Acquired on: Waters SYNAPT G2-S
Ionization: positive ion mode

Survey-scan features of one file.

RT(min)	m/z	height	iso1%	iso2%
6.37	1036.733	2.6e3	-	-
6.37	1036.567	1.4e3	127	-
6.39	1100.892	8.4e3	-	-
6.39	237.148	7.6e3	-	-
6.39	1100.429	7.2e3	-	-
6.39	1097.896	7.1e3	-	-
6.39	1166.326	6.6e3	-	-
6.39	1170.265	6.0e3	-	-
6.40	1036.792	5.2e3	-	-
6.40	1101.128	4.1e3	-	-
6.40	1170.455	2.5e3	-	-
6.40	985.597	2.4e3	-	-
6.40	1037.157	2.3e3	-	-
6.42	1039.566	7.7e3	-	-
6.42	1037.023	5.5e3	-	-
6.42	1039.623	4.2e3	-	-
6.42	982.175	1.9e3	-	-
6.42	982.389	1.5e3	-	-
6.44	1170.079	2.6e3	-	-
6.44	1097.666	2.4e3	275	-
6.44	982.490	2.3e3	-	-
6.44	1169.076	1.8e3	-	-
6.44	1182.025	1.5e3	-	-
6.44	984.958	1.0e3	-	-
6.44	1165.963	9.9e2	-	-
6.46	1169.269	7.9e3	-	-
6.46	1169.452	5.8e3	-	-
6.46	1191.577	4.0e3	-	-
6.46	1040.292	2.6e3	-	-
6.46	984.750	1.9e3	-	-
6.46	1040.128	1.8e3	-	-
6.46	102.013	1.2e3	-	-
6.48	1112.486	2.6e3	-	-
6.48	1166.150	2.0e3	-	-
6.48	982.225	1.4e3	-	-
6.48	235.133	1.0e3	-	-
6.50	1039.515	8.2e3	-	-
6.50	1036.959	4.9e3	-	-
6.50	1166.015	9.8e2	180	-
6.54	1040.455	1.8e3	-	-
6.54	1170.377	1.5e3	-	-
6.54	1169.515	1.5e3	-	-
6.54	1097.628	1.3e3	-	-
6.54	1170.710	8.2e2	-	-
6.55	1097.853	1.2e3	-	-
6.55	1100.740	9.1e2	-	-
6.57	145.031	7.9e2	-	-
6.59	1112.313	1.8e3	-	-
6.59	1039.625	1.5e3	-	-
6.59	1100.480	1.3e3	-	-
6.59	1169.398	1.1e3	-	-
6.59	1040.309	9.9e2	-	-
6.59	1050.524	8.8e2	-	-
6.60	1100.365	1.2e3	-	-
6.60	130.008	9.3e2	-	-
6.60	131.003	6.6e2	-	-
6.62	936.414	1.7e3	-	-
6.62	1100.778	1.5e3	-	-
6.62	1169.015	1.2e3	-	-
6.62	1101.071	8.3e2	-	-
6.62	1040.798	8.0e2	-	-
6.62	1050.686	6.8e2	-	-
6.64	1166.397	2.1e3	-	-
6.64	1040.571	1.5e3	-	-
6.64	1040.007	1.4e3	-	-
6.64	1169.579	1.2e3	-	-
6.66	1097.486	1.3e3	-	-
6.66	985.272	1.2e3	-	-
6.67	1166.087	1.4e3	-	-
6.67	116.976	1.3e3	-	-
6.67	1101.319	1.2e3	197	-
6.67	1098.016	1.2e3	-	-
6.67	1035.563	6.7e2	-	-
6.69	982.379	5.4e3	-	-
6.69	193.123	2.1e3	-	-
6.69	1169.129	1.0e3	-	-
6.69	103.008	8.2e2	-	-
6.69	1166.708	6.9e2	-	-
6.71	974.496	2.9e3	57	-
6.71	1040.186	1.4e3	-	-
6.71	1166.381	1.1e3	-	-
6.71	1036.851	1.1e3	-	-
6.71	1166.020	1.0e3	-	-
6.72	1100.893	8.4e3	-	-
6.72	1112.253	6.1e3	-	-
6.72	1097.549	4.1e3	-	-
6.72	1170.640	1.6e3	-	-
6.72	1039.345	9.2e2	-	-
6.75	250.178	1.6e3	-	-
6.75	1170.017	1.1e3	98	-
6.75	1112.190	8.3e2	-	-
6.75	985.700	6.8e2	-	-
6.77	936.561	9.0e2	-	-
6.79	1050.630	6.1e2	-	-
6.80	237.149	1.5e3	-	-
6.80	253.143	1.3e3	-	-
6.80	1097.831	6.1e2	-	-
6.82	225.196	1.3e3	-	-
6.82	936.464	6.5e2	-	-
6.82	277.141	5.4e2	-	-
